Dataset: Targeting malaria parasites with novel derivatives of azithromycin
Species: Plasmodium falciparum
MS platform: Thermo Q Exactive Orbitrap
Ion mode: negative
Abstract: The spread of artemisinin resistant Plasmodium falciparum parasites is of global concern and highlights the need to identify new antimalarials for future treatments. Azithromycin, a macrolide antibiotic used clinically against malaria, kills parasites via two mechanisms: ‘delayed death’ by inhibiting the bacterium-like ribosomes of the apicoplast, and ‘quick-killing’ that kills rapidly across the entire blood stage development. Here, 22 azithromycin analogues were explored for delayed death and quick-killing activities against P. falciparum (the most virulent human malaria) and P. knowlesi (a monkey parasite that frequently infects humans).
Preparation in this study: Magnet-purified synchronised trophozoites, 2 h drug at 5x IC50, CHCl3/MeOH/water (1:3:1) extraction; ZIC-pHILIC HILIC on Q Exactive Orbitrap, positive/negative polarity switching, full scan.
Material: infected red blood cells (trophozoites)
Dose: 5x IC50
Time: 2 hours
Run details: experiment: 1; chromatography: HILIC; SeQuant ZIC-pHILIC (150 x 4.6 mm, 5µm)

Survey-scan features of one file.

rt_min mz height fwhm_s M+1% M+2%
0.48 100.986 6.7e5 16 - -
0.60 100.986 7.2e5 6 - -
0.72 100.986 7.2e5 7 - -
0.77 100.986 7.2e5 10 - -
0.97 100.986 7.7e5 6 2 -
1.17 100.986 8.6e5 13 - -
1.29 100.986 7.9e5 8 - -
1.47 100.986 8.9e5 8 - -
1.57 100.986 8.6e5 5 - -
2.22 100.986 9.5e5 4 - -
2.29 100.986 1.0e6 7 - -
2.65 100.986 1.1e6 18 - -
2.90 100.986 1.2e6 7 - -
3.19 484.850 3.1e5 147 - -
3.24 440.860 6.3e5 134 6 -
3.25 612.797 4.1e5 95 - -
3.27 334.896 1.4e6 175 5 -
3.27 294.904 1.3e6 170 - -
3.27 506.832 5.9e5 124 - -
3.30 347.886 4.6e5 81 - -
3.30 367.882 3.4e5 64 - -
3.33 400.868 1.6e6 135 6 -
3.37 100.986 1.2e6 82 - -
3.50 713.475 3.6e5 14 50 46
3.55 793.502 1.1e6 13 56 -
3.56 747.518 2.3e7 13 42 12
3.56 773.534 1.8e7 13 45 -
3.56 771.518 9.4e6 13 47 -
3.56 795.518 3.6e6 13 - -
3.56 797.532 2.6e6 13 44 -
3.56 85.727 4.3e5 14 - -
3.56 86.062 3.9e5 14 - -
3.56 86.175 3.0e5 7 - -
3.58 745.503 8.8e6 13 47 -
3.58 775.547 7.6e6 12 42 11
3.58 769.502 4.7e6 14 48 -
3.58 759.510 1.2e6 14 - -
3.58 719.487 8.5e5 13 55 33
3.58 821.533 8.3e5 11 64 -
3.58 85.951 8.3e5 13 - -
